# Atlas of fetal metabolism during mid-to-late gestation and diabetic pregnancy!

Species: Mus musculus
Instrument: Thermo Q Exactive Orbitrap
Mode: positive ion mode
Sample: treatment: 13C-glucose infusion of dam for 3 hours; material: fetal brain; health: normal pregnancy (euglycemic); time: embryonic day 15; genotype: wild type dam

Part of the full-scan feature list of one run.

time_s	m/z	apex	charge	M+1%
763	201.1231	8.0e3	-	-
766	236.0725	2.5e4	-	-
766	423.0305	1.7e4	-	-
766	185.0684	1.3e4	-	-
766	284.1959	1.2e4	-	-
766	442.0214	9.4e3	-	-
766	206.1021	8.3e3	-	-
766	200.1831	7.4e3	-	-
766	160.1077	7.0e3	-	-
769	191.0763	9.8e4	-	-
769	388.0211	3.0e4	-	-
769	147.0945	2.4e4	-	-
769	231.0687	2.1e4	-	-
769	249.0665	1.4e4	-	-
769	464.0167	1.4e4	-	-
769	289.0527	1.3e4	-	-
769	200.1640	8.3e3	-	-
773	212.0625	7.4e4	-	-
773	175.1334	4.2e4	-	-
773	207.0505	1.1e4	-	-
773	139.0499	1.0e4	-	-
773	175.0762	9.7e3	-	-
773	192.1670	9.4e3	-	-
773	162.1122	8.8e3	-	-
773	570.9968	7.8e3	-	-
773	190.9570	7.7e3	-	-
773	368.1950	7.7e3	-	-
773	175.1592	7.4e3	-	-
773	196.1174	6.5e3	-	-
773	182.1172	6.2e3	-	-
773	173.1361	6.0e3	-	-
776	175.0562	2.1e5	1	7
776	386.2055	1.7e5	1	15
776	158.0921	1.6e5	1	6
776	175.1265	1.6e5	-	-
776	175.1249	1.3e5	-	-
776	175.1288	7.1e4	-	-
776	175.1064	4.5e4	-	-
776	178.1285	3.7e4	1	23
776	130.0974	3.0e4	-	-
776	171.1375	1.6e4	-	-
776	124.0411	1.3e4	-	-
776	165.0702	1.0e4	-	-
776	201.1591	8.8e3	-	-
776	283.2815	6.5e3	-	-
776	198.0068	6.5e3	-	-
779	238.1142	4.6e4	-	-
779	70.0651	3.7e4	-	-
779	257.1520	3.3e4	-	-
779	349.2297	2.8e4	-	-
779	295.0769	2.7e4	-	-
779	371.2115	2.0e4	-	-
779	253.0955	1.8e4	-	-
779	179.0901	1.3e4	-	-
779	277.0724	1.3e4	-	-
779	189.1133	1.1e4	-	-
779	145.0968	8.6e3	-	-
779	73.0633	8.0e3	-	-
779	198.0966	7.9e3	-	-
779	200.1278	7.8e3	-	-
779	342.1688	5.8e3	-	-
779	210.0608	5.7e3	-	-
782	175.1792	2.1e5	1	7
782	175.1122	1.4e5	-	-
782	146.1649	9.6e4	1	11
782	219.0823	9.4e4	-	-
782	219.1081	4.8e4	-	-
782	175.1030	4.8e4	-	-
782	175.1311	4.0e4	-	-
782	237.0805	3.0e4	-	-
782	175.0987	3.0e4	-	-
782	213.0743	2.1e4	-	-
782	391.0514	1.6e4	-	-
782	317.0588	1.6e4	-	-
782	259.0746	1.5e4	-	-
782	157.1082	1.1e4	-	-
782	235.0976	9.7e3	-	-
782	164.0081	9.6e3	-	-
782	176.0943	9.4e3	-	-
782	87.0788	8.9e3	-	-
782	354.0346	8.7e3	-	-
782	244.9324	7.9e3	-	-
782	330.2011	7.5e3	-	-
782	313.0743	7.5e3	-	-
782	128.1069	7.0e3	-	-
782	246.2422	6.5e3	-	-
782	288.2527	5.3e3	-	-
786	255.0968	8.7e4	1	17
786	254.0916	2.7e4	-	-
786	158.9216	1.0e4	-	-
786	180.1015	9.9e3	-	-
786	82.0142	9.0e3	-	-
786	218.1381	9.0e3	-	-
786	215.0157	7.9e3	-	-
786	317.0462	6.7e3	-	-
786	183.0976	6.0e3	-	-
789	164.0665	1.9e5	1	10
789	123.0403	1.1e5	-	-
789	180.0440	4.1e4	-	-
789	275.0902	2.3e4	-	-
789	125.0378	1.5e4	-	-
789	239.9317	1.1e4	-	-
789	235.0561	1.0e4	-	-
789	186.9115	9.1e3	-	-
789	176.9612	8.3e3	-	-
789	180.9037	8.1e3	-	-
789	151.0863	7.9e3	-	-
789	187.0960	6.2e3	-	-
792	89.1077	9.9e4	-	-
792	142.9478	6.2e4	-	-
792	217.9494	1.6e4	-	-
792	186.1119	8.0e3	-	-
792	146.1174	6.2e3	-	-
796	175.0583	1.1e5	-	-
796	175.1820	9.5e4	-	-
796	212.0808	2.0e4	-	-
796	212.1382	1.6e4	-	-
796	218.9837	1.5e4	-	-
796	400.8861	1.5e4	-	-
796	291.0677	1.2e4	-	-
796	313.9823	7.9e3	-	-
796	215.0758	6.6e3	-	-
796	188.0915	6.1e3	-	-
796	140.9588	5.8e3	-	-
799	212.1141	1.7e4	-	-
799	396.9146	1.2e4	-	-
799	318.9377	7.5e3	-	-
799	188.9574	6.7e3	-	-
799	406.2210	6.3e3	-	-
799	226.1794	5.9e3	-	-
799	245.1491	5.6e3	-	-
799	134.0445	5.0e3	-	-
803	178.9858	8.5e3	-	-
803	332.0528	7.9e3	-	-
806	252.1625	2.5e4	2	32
806	203.0061	2.3e4	-	-
806	220.9246	2.0e4	-	-
806	189.1235	1.9e4	-	-
806	274.0561	1.7e4	-	-
806	189.1041	1.6e4	-	-
806	189.0622	1.5e4	-	-
806	189.1216	9.2e3	-	-
806	193.0013	6.5e3	-	-
806	220.1324	5.7e3	-	-
806	179.0102	5.3e3	-	-
806	202.9173	4.6e3	-	-
809	451.1180	8.2e4	1	30
809	212.1268	5.5e4	-	-
809	473.1002	3.8e4	1	24
809	495.0826	8.5e3	-	-
809	73.0653	5.8e3	-	-
809	261.9453	4.5e3	-	-
809	268.1898	4.4e3	-	-
813	189.0659	5.2e4	-	-
813	189.1615	3.7e4	-	-
813	144.1128	3.6e4	-	-
813	189.2013	3.3e4	-	-
813	400.2220	2.0e4	-	-
813	212.0736	1.2e4	-	-
813	242.9987	1.0e4	-	-
813	322.9093	1.0e4	-	-
813	118.0516	8.5e3	-	-
813	252.1296	7.9e3	-	-
813	215.1631	6.0e3	-	-
813	218.9356	4.9e3	-	-
816	190.1314	6.7e4	-	-
816	211.1163	3.4e4	-	-
816	223.9538	1.3e4	-	-
816	201.9724	1.3e4	-	-
816	233.0980	1.1e4	-	-
816	172.1085	1.0e4	-	-
816	391.9593	9.3e3	-	-
816	222.9204	8.8e3	-	-
816	233.1238	5.8e3	-	-
816	260.0098	5.4e3	-	-
816	153.0906	4.9e3	-	-
816	172.1693	4.7e3	-	-
816	156.1380	4.7e3	-	-
820	189.1272	3.0e4	-	-
820	198.9428	7.2e3	-	-
820	189.0968	6.6e3	-	-
820	171.0884	5.6e3	-	-
820	249.1955	5.5e3	-	-
820	213.1229	4.8e3	-	-
823	112.0506	6.0e3	-	-
823	271.2259	5.5e3	-	-
823	137.9800	5.3e3	-	-
823	214.1796	4.9e3	-	-
823	353.2057	4.5e3	-	-
827	212.0087	1.1e4	-	-
827	312.9991	5.3e3	-	-
827	112.0758	4.0e3	-	-
830	212.1785	5.6e4	-	-
830	284.8692	3.9e4	-	-
830	469.0192	7.6e3	-	-
830	300.8429	7.2e3	-	-
830	495.8473	6.9e3	-	-
830	344.9277	6.4e3	-	-
830	220.1323	5.5e3	-	-
830	142.1224	4.5e3	-	-
834	274.9584	7.9e4	-	-
834	262.8874	6.9e4	-	-
834	279.9139	4.3e4	-	-
834	257.1486	1.9e4	-	-
834	306.8511	1.3e4	-	-
834	325.8956	1.0e4	-	-
834	710.2191	1.0e4	-	-
834	320.9274	7.9e3	-	-
834	366.9094	7.1e3	-	-
834	360.9050	7.1e3	-	-
834	270.1802	6.7e3	-	-
834	278.8611	6.4e3	-	-
834	473.9742	6.1e3	-	-
834	118.0906	4.6e3	-	-
834	104.0743	4.5e3	-	-
834	218.1018	4.4e3	-	-
844	118.0523	8.1e3	-	-
844	104.0823	7.3e3	-	-
851	167.1063	5.5e3	-	-
851	274.1752	5.1e3	-	-
851	205.1179	4.1e3	-	-
851	143.0700	4.0e3	-	-
855	337.8979	1.3e5	-	-
855	354.9244	9.6e4	-	-
855	359.8798	3.5e4	-	-
855	342.8533	3.1e4	-	-
855	364.8351	2.9e4	-	-
855	400.8950	1.3e4	-	-
855	405.8491	8.7e3	-	-
855	474.8704	5.8e3	-	-
855	468.8566	5.8e3	-	-
855	104.0672	4.4e3	-	-
855	415.2098	4.3e3	-	-
855	168.0434	4.3e3	-	-
855	316.1608	4.0e3	-	-
855	100.0245	3.8e3	-	-
855	91.0543	3.8e3	-	-
859	386.8168	9.8e3	-	-
859	211.1690	4.0e3	-	-
859	144.1380	3.6e3	-	-
862	169.0467	5.1e3	-	-
862	104.0742	4.2e3	-	-
862	138.0660	3.8e3	-	-
866	134.0446	5.1e3	-	-
866	118.0906	4.2e3	-	-
866	156.1380	3.7e3	-	-
869	212.0694	8.8e3	-	-
869	93.0654	3.4e3	-	-
876	100.0396	5.2e3	-	-
880	203.0523	7.7e3	-	-
884	261.1202	3.9e4	-	-
884	171.1720	6.9e3	-	-
884	314.1783	4.5e3	-	-
884	104.0744	4.3e3	-	-
887	209.0685	3.4e4	-	-
887	434.8908	2.2e4	-	-
887	497.8862	9.1e3	-	-
887	432.8857	9.0e3	-	-
887	277.0940	8.6e3	-	-
887	417.8640	8.3e3	-	-
887	439.8464	7.6e3	-	-
887	170.1285	4.0e3	-	-
887	177.0855	3.6e3	-	-
890	337.9391	4.4e3	-	-
890	415.2096	4.3e3	-	-
890	227.1382	3.9e3	-	-
894	193.0944	5.7e4	1	9
894	212.0605	5.7e4	-	-
894	104.0593	6.7e3	-	-
894	200.2007	4.1e3	-	-
894	406.2213	4.0e3	-	-
894	334.9600	3.8e3	-	-
898	212.1376	1.6e4	-	-
898	118.0819	5.0e3	-	-
898	174.1486	4.0e3	-	-
898	406.8863	3.9e3	-	-
898	156.9904	3.7e3	-	-
901	709.7896	5.3e3	-	-
901	541.0419	4.1e3	-	-
904	212.0562	2.3e4	-	-
904	274.9305	5.4e3	-	-
904	251.0538	5.3e3	-	-
904	218.9355	4.5e3	-	-
908	171.0532	5.3e3	-	-
908	252.0479	5.1e3	-	-
908	216.1591	4.8e3	-	-
908	118.0907	4.7e3	-	-
908	213.0154	4.5e3	-	-
908	136.0755	4.5e3	-	-
908	198.0070	4.1e3	-	-
908	377.9246	4.0e3	-	-
912	153.0906	4.4e3	-	-
915	212.0634	4.2e4	-	-
915	212.1308	4.1e4	-	-
915	171.0881	5.7e3	-	-
915	161.0918	3.7e3	-	-
919	212.0906	1.1e5	-	-
919	128.0818	3.6e3	-	-
922	202.0681	1.1e4	-	-
922	177.0544	5.0e3	-	-
922	384.2196	4.3e3	-	-
922	354.2837	4.1e3	-	-
922	268.1897	3.7e3	-	-
926	141.0506	4.2e4	1	12
926	212.1350	1.5e4	-	-
926	157.0856	5.2e3	-	-
926	166.0495	4.9e3	-	-
926	175.1075	4.4e3	-	-
926	283.2816	4.4e3	-	-
926	213.0644	4.3e3	-	-
926	139.1115	4.1e3	-	-
926	272.2576	3.6e3	-	-
930	454.8680	7.3e3	-	-
930	103.0868	5.0e3	-	-
930	84.0448	4.5e3	-	-
930	348.9776	4.2e3	-	-
930	331.0011	3.7e3	-	-
933	331.9432	6.2e3	-	-
936	156.1380	4.2e3	-	-
936	462.1446	4.1e3	-	-
936	279.0924	3.8e3	-	-
947	400.8845	7.6e3	-	-
947	213.1230	4.6e3	-	-
947	135.0802	4.2e3	-	-
947	434.8664	4.1e3	-	-
947	205.1179	4.0e3	-	-
947	161.0918	3.8e3	-	-
954	212.0516	1.5e4	-	-
954	419.9136	5.0e3	-	-
954	172.1692	4.9e3	-	-
954	281.9696	4.0e3	-	-
954	332.0526	3.6e3	-	-
957	212.1779	6.2e4	1	7
957	174.1486	4.9e3	-	-
957	199.0140	4.9e3	-	-
957	128.0818	4.2e3	-	-
957	116.0019	3.9e3	-	-
961	212.0734	1.3e4	-	-
961	212.1184	8.3e3	-	-
961	179.0101	4.4e3	-	-
961	300.2011	4.0e3	-	-
964	251.9774	2.3e4	-	-
968	325.9595	5.7e3	-	-
971	212.0634	3.0e4	-	-
971	118.0513	8.0e3	-	-
971	203.9931	5.1e3	-	-
971	379.8987	5.0e3	-	-
971	157.0798	3.9e3	-	-
975	304.9359	4.8e3	-	-
982	212.0132	6.3e4	-	-
982	212.1145	1.5e4	-	-
982	184.9609	3.8e3	-	-
985	212.1338	1.4e4	-	-
985	347.9804	5.8e3	-	-
985	201.1231	5.6e3	-	-
985	153.0504	5.3e3	-	-
985	252.0481	4.7e3	-	-
985	253.9662	3.4e3	-	-
989	212.0632	4.3e4	-	-
989	112.0758	4.0e3	-	-
989	139.0291	3.9e3	-	-
989	347.9646	3.8e3	-	-
989	314.1782	3.6e3	-	-
993	216.0475	1.1e4	-	-
993	298.9587	4.3e3	-	-
996	156.0023	7.8e3	-	-
996	334.9600	5.0e3	-	-
996	541.0415	5.0e3	-	-
996	73.0653	4.2e3	-	-
1000	373.9439	1.8e4	-	-
1000	277.9566	1.2e4	-	-
1000	538.8377	6.7e3	-	-
1000	174.0130	4.7e3	-	-
1003	352.9703	7.6e3	-	-
1003	376.9359	4.1e3	-	-
1003	91.0543	3.9e3	-	-
1006	274.9431	1.5e4	-	-
1010	212.0591	5.1e4	-	-
1010	256.9825	9.8e3	-	-
1010	178.9682	8.5e3	-	-
1010	199.9795	7.9e3	-	-
1010	337.9395	7.4e3	-	-
1010	212.0687	6.4e3	-	-
1010	183.0976	5.7e3	-	-
1010	138.0703	4.3e3	-	-
1010	279.0923	3.8e3	-	-
1013	143.0393	2.0e5	-	-
1013	197.0165	8.8e4	-	-
1013	212.1275	6.6e4	-	-
1013	273.9592	6.6e4	-	-
1013	72.0813	6.0e4	-	-
1013	351.9362	5.2e4	-	-
1013	122.0062	4.7e4	-	-
1013	346.9808	4.5e4	-	-
1013	297.9592	4.4e4	-	-
1013	274.9931	4.1e4	-	-
1013	137.9836	4.1e4	-	-
1013	198.0006	3.9e4	-	-
1013	250.9934	3.9e4	-	-
1013	219.9823	3.8e4	-	-
